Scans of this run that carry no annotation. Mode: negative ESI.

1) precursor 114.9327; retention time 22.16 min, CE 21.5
114.9327 / 100 | 99.9243 / 60 | 68.9942 / 29 | 70.0819 / 20 | 97.9299 / 9 | 71.0482 / 3 | 71.0121 / 3 | 98.0236 / 2

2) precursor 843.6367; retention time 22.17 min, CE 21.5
215.1082 / 100 | 160.2067 / 99 | 141.0387 / 83 | 141.9618 / 82

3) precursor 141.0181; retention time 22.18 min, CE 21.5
141.0181 / 100 | 69.0329 / 63 | 133.8234 / 54 | 54.9364 / 47

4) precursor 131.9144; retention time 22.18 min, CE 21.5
115.9194 / 100 | 99.9242 / 9 | 100.9320 / 5 | 71.0767 / 4

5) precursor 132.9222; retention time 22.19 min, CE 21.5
115.9193 / 100 | 132.9222 / 19 | 100.9321 / 6 | 116.9195 / 4

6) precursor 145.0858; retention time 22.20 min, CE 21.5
115.9194 / 100 | 100.9322 / 37 | 116.9194 / 10 | 145.0860 / 7 | 83.0488 / 7 | 101.0593 / 7 | 99.9242 / 6 | 101.9322 / 5 | 116.9272 / 3

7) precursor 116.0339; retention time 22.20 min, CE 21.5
99.9243 / 100 | 73.0279 / 3

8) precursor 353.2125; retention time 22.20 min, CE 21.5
353.2120 / 100 | 81.0871 / 3 | 190.8295 / 3

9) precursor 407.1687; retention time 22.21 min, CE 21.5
112.9842 / 100 | 71.0747 / 26 | 71.0786 / 17 | 71.0682 / 7 | 195.2513 / 7 | 61.0276 / 6 | 185.0663 / 6

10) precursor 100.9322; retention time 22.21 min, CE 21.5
100.9321 / 100 | 100.9246 / 37 | 99.9243 / 35 | 101.0230 / 1 | 100.9665 / 1 | 100.8998 / 1 | 100.9596 / 1

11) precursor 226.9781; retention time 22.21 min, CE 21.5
112.9842 / 100 | 68.9941 / 5 | 209.1170 / 4

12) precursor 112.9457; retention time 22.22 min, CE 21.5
68.9942 / 100

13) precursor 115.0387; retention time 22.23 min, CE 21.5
99.9243 / 100 | 68.9943 / 26 | 97.9299 / 12

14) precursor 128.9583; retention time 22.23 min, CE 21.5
85.0279 / 100 | 71.0730 / 56 | 101.0229 / 53 | 71.0769 / 47 | 64.0765 / 21 | 78.8857 / 19 | 71.0678 / 18

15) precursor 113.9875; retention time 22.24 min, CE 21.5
68.9942 / 100 | 69.9976 / 84 | 113.9876 / 15 | 97.9299 / 14 | 59.0486 / 5 | 57.0331 / 3

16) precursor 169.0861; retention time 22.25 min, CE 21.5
125.0959 / 100 | 169.0860 / 41 | 125.0593 / 8 | 71.0486 / 8 | 97.0644 / 7 | 123.0799 / 4 | 69.0330 / 3 | 83.0486 / 3

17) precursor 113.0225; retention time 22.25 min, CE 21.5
68.9942 / 100

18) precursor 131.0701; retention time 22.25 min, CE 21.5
113.9250 / 100 | 87.0437 / 55 | 131.0701 / 41 | 99.9245 / 26 | 85.0644 / 26

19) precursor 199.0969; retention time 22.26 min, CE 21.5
199.0973 / 100 | 155.1065 / 86 | 156.8935 / 52 | 110.9413 / 21 | 155.0704 / 18 | 166.8900 / 15 | 155.8920 / 15 | 137.0961 / 12 | 182.8593 / 11 | 138.8711 / 10 | 96.9246 / 9 | 146.9385 / 9

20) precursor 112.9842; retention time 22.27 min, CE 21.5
68.9942 / 100 | 112.9842 / 9

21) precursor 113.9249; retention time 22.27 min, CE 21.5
113.9249 / 100 | 68.9942 / 84 | 69.9976 / 74 | 97.9300 / 12 | 59.0486 / 4

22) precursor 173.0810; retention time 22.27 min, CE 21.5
173.0809 / 100 | 111.0802 / 60 | 70.0724 / 16 | 129.8777 / 14 | 59.0122 / 6 | 116.9274 / 6 | 129.0906 / 6 | 115.9195 / 6 | 99.9242 / 5 | 129.0541 / 4 | 112.0833 / 3 | 127.1111 / 3 | 145.0862 / 3 | 156.8948 / 2 | 75.0069 / 2 | 82.0937 / 2 | 150.8301 / 2

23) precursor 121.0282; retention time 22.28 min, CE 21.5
121.0282 / 100 | 94.0284 / 6 | 107.9690 / 2

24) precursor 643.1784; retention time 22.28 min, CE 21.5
158.9744 / 100 | 115.9192 / 41 | 100.9322 / 17

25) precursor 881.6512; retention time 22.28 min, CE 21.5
256.1841 / 100 | 276.7041 / 87 | 501.1774 / 86 | 87.9482 / 86 | 537.7538 / 83 | 67.9427 / 80 | 100.0994 / 74 | 199.8729 / 73

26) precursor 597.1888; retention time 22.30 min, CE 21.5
158.9744 / 100 | 115.9193 / 47 | 100.9322 / 19 | 112.9844 / 11

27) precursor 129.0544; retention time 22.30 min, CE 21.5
85.0281 / 100 | 99.9245 / 36 | 129.0549 / 36 | 101.0230 / 34 | 120.0513 / 17 | 125.9655 / 16

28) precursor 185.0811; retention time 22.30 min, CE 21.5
156.8936 / 100 | 141.0909 / 80 | 140.8987 / 70 | 185.0813 / 52 | 125.0957 / 20 | 70.9682 / 13 | 123.0802 / 10 | 70.9641 / 9 | 97.0646 / 7 | 141.9038 / 6 | 139.8875 / 6 | 141.0542 / 6

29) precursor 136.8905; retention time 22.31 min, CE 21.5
136.8905 / 100 | 93.0331 / 37 | 70.0552 / 14 | 70.0596 / 11 | 98.0971 / 3 | 114.9066 / 3

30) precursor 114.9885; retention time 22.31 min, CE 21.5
99.9243 / 100 | 68.9942 / 29 | 97.9298 / 15 | 114.9886 / 3

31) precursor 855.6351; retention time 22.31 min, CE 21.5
340.6862 / 100 | 354.2302 / 92 | 375.0027 / 91 | 311.2853 / 89 | 183.8766 / 88 | 470.0666 / 86 | 155.1240 / 84 | 177.2056 / 79

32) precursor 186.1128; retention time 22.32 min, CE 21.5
186.1127 / 100 | 125.0959 / 65 | 158.8920 / 19 | 142.8974 / 12 | 139.8881 / 4 | 141.9037 / 3 | 142.0943 / 3 | 59.0124 / 2

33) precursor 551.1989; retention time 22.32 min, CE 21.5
112.9842 / 100 | 68.9943 / 10

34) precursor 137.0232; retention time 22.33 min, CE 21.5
137.0230 / 100 | 93.0331 / 98 | 69.9440 / 48 | 69.9485 / 40 | 108.0202 / 12

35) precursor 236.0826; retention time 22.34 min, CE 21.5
178.0401 / 100 | 176.0244 / 80 | 70.8766 / 32 | 204.9391 / 30 | 91.9298 / 27 | 203.9402 / 24 | 174.0082 / 23 | 103.9188 / 20 | 236.0839 / 17 | 162.8923 / 13 | 135.9926 / 10 | 160.8853 / 9 | 190.9279 / 8 | 87.9234 / 8 | 95.0219 / 8 | 59.9593 / 7 | 68.9006 / 7 | 54.9754 / 6

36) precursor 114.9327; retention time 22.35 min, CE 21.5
114.9327 / 100 | 99.9243 / 69 | 68.9942 / 31 | 69.8872 / 15 | 97.9299 / 10

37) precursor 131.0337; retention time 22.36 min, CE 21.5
113.9248 / 100 | 87.0436 / 85 | 85.0645 / 38 | 131.0337 / 37 | 99.9244 / 33 | 113.0230 / 8 | 96.9265 / 7

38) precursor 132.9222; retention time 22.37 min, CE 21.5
115.9193 / 100 | 132.9222 / 19 | 100.9321 / 7 | 116.9194 / 5

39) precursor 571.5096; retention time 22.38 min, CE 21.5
571.5096 / 100 | 527.5202 / 8 | 563.0000 / 1 | 142.8770 / 1 | 125.8475 / 1

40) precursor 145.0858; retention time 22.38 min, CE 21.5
115.9193 / 100 | 100.9321 / 47 | 116.9193 / 11 | 101.9327 / 7 | 83.0487 / 6 | 101.0595 / 6 | 99.9244 / 6 | 145.0857 / 5 | 99.0801 / 4 | 116.9273 / 4

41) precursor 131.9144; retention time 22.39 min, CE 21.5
115.9193 / 100 | 100.9322 / 7 | 99.9241 / 6

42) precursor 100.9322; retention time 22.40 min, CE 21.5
100.9321 / 100 | 83.9295 / 1

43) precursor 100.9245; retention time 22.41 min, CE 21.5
100.9246 / 100 | 57.0328 / 2

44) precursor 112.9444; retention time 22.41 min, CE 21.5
68.9942 / 100

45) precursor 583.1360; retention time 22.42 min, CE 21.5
144.9224 / 100 | 115.9194 / 83 | 100.9321 / 28 | 98.9474 / 23 | 533.0004 / 11 | 340.3661 / 10 | 390.2034 / 10 | 77.9962 / 9

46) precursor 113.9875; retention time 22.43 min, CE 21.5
68.9942 / 100 | 69.9976 / 88 | 113.9874 / 16 | 97.9299 / 14 | 57.0330 / 4 | 59.0487 / 3

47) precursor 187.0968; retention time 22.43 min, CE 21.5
187.0968 / 100 | 125.0958 / 48 | 159.8929 / 14 | 158.8921 / 13 | 143.8978 / 10 | 142.8968 / 10 | 126.0993 / 3 | 59.0122 / 2 | 125.0601 / 2 | 116.9267 / 2 | 99.9244 / 2 | 169.0865 / 2

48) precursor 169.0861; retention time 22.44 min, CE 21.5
125.0958 / 100 | 169.0861 / 43 | 125.0599 / 12 | 71.0487 / 8 | 97.0642 / 7 | 83.0486 / 4 | 123.0795 / 3

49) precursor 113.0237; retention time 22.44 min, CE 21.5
68.9942 / 100

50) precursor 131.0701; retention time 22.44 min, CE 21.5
113.9248 / 100 | 87.0436 / 84 | 131.0700 / 48 | 99.9242 / 22 | 85.0642 / 21 | 69.0330 / 10 | 113.0232 / 8 | 98.9375 / 6

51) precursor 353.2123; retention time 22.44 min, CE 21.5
353.2125 / 100 | 115.9255 / 3 | 120.9807 / 2

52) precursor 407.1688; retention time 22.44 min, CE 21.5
112.9842 / 100 | 68.9941 / 9 | 393.2003 / 5 | 91.1172 / 5 | 172.7859 / 5 | 81.9610 / 5

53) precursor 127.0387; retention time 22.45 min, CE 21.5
83.0488 / 100 | 127.0385 / 76 | 69.0942 / 26 | 52.0731 / 25 | 70.9773 / 25

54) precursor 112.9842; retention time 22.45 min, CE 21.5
68.9942 / 100 | 112.9842 / 10

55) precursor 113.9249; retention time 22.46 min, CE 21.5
113.9249 / 100 | 68.9942 / 87 | 69.9976 / 78 | 97.9298 / 12 | 70.0731 / 11 | 59.0487 / 3

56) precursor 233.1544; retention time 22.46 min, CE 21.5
233.1538 / 100 | 201.9401 / 4 | 200.9387 / 3 | 159.0645 / 3 | 188.9416 / 3 | 100.9245 / 1 | 158.9299 / 1 | 56.0416 / 1

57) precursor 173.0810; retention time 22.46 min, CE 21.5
173.0811 / 100 | 111.0802 / 65 | 129.8780 / 15 | 116.9272 / 8 | 115.9194 / 6 | 59.0122 / 6 | 99.9245 / 6 | 127.1114 / 3 | 129.0904 / 3 | 129.0544 / 3 | 145.0858 / 2 | 100.9322 / 2 | 112.0833 / 2

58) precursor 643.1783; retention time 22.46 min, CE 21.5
158.9744 / 100 | 115.9194 / 49 | 100.9323 / 20 | 62.0700 / 3 | 592.7031 / 3

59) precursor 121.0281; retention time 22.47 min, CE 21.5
121.0282 / 100 | 70.7318 / 12 | 94.0284 / 9 | 56.2319 / 2

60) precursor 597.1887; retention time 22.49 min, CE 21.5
158.9744 / 100 | 115.9193 / 44 | 100.9322 / 16 | 112.9840 / 14

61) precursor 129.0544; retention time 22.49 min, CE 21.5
70.8978 / 100 | 85.0280 / 99 | 99.9242 / 77 | 101.0230 / 58 | 129.0541 / 41 | 84.9370 / 16

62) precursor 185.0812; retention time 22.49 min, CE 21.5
156.8937 / 100 | 141.0908 / 79 | 140.8988 / 57 | 185.0811 / 56 | 125.0958 / 19 | 123.0802 / 10 | 139.8878 / 7 | 97.0645 / 7 | 141.9035 / 6 | 167.0706 / 6 | 127.8886 / 5

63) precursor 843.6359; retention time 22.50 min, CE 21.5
71.0736 / 100 | 71.0778 / 46 | 796.0838 / 32 | 158.9742 / 29 | 392.1057 / 29 | 531.4016 / 28 | 332.9949 / 28 | 71.0807 / 27 | 475.1764 / 27 | 92.0945 / 27 | 170.1908 / 26 | 65.8940 / 25 | 276.2753 / 25 | 82.0281 / 23 | 71.0677 / 20

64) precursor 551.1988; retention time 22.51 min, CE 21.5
112.9842 / 100 | 68.9943 / 11

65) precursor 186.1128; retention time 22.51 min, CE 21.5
186.1127 / 100 | 125.0959 / 67 | 158.8921 / 14 | 142.8970 / 10 | 141.9038 / 4 | 139.8884 / 4 | 127.8882 / 3 | 169.0871 / 2

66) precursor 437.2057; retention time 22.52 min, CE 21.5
112.9843 / 100 | 70.4184 / 21 | 68.9942 / 8 | 372.7316 / 4 | 355.6168 / 3

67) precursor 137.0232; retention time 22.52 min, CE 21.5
93.0332 / 100 | 137.0233 / 94 | 70.8969 / 44 | 70.8938 / 12 | 108.0199 / 11

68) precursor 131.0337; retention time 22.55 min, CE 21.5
113.9249 / 100 | 87.0435 / 90 | 69.9473 / 59 | 131.0340 / 38 | 85.0643 / 36 | 69.9430 / 27 | 99.9242 / 27 | 85.0596 / 9 | 110.0023 / 8 | 113.0227 / 8

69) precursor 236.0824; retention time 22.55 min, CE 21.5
178.0400 / 100 | 176.0244 / 83 | 91.9299 / 29 | 174.0088 / 27 | 203.9404 / 24 | 236.0833 / 20 | 204.9399 / 16 | 103.9184 / 14 | 162.8918 / 11 | 87.9236 / 10 | 194.0353 / 9 | 55.0616 / 7

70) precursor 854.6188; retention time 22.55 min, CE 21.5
158.9744 / 100 | 115.9193 / 44 | 100.9322 / 15

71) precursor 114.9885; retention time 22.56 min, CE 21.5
99.9243 / 100 | 68.9942 / 30 | 97.9298 / 8 | 71.0719 / 6 | 71.0766 / 5 | 71.0798 / 3

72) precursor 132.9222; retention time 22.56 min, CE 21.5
115.9193 / 100 | 132.9221 / 20 | 100.9321 / 7 | 116.9196 / 5

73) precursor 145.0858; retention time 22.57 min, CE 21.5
115.9193 / 100 | 100.9322 / 42 | 116.9193 / 10 | 101.0593 / 10 | 145.0859 / 8 | 83.0487 / 8 | 99.0800 / 5 | 101.9322 / 4 | 99.9243 / 4 | 116.9273 / 4

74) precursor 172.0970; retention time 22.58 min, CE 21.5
172.0968 / 100 | 111.0802 / 92 | 70.8797 / 21 | 144.0653 / 7 | 128.0787 / 7 | 59.0121 / 6 | 129.0541 / 6 | 155.0710 / 6 | 70.9270 / 5 | 75.9388 / 5

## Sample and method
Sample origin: Solanum lycopersicum
Mass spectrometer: Thermo Q Exactive Plus Orbitrap
Method: C30 reversed phase, negative mode
Strain: Moneymaker
Treatment: control (no waterlogging)
Material: roots
Extract: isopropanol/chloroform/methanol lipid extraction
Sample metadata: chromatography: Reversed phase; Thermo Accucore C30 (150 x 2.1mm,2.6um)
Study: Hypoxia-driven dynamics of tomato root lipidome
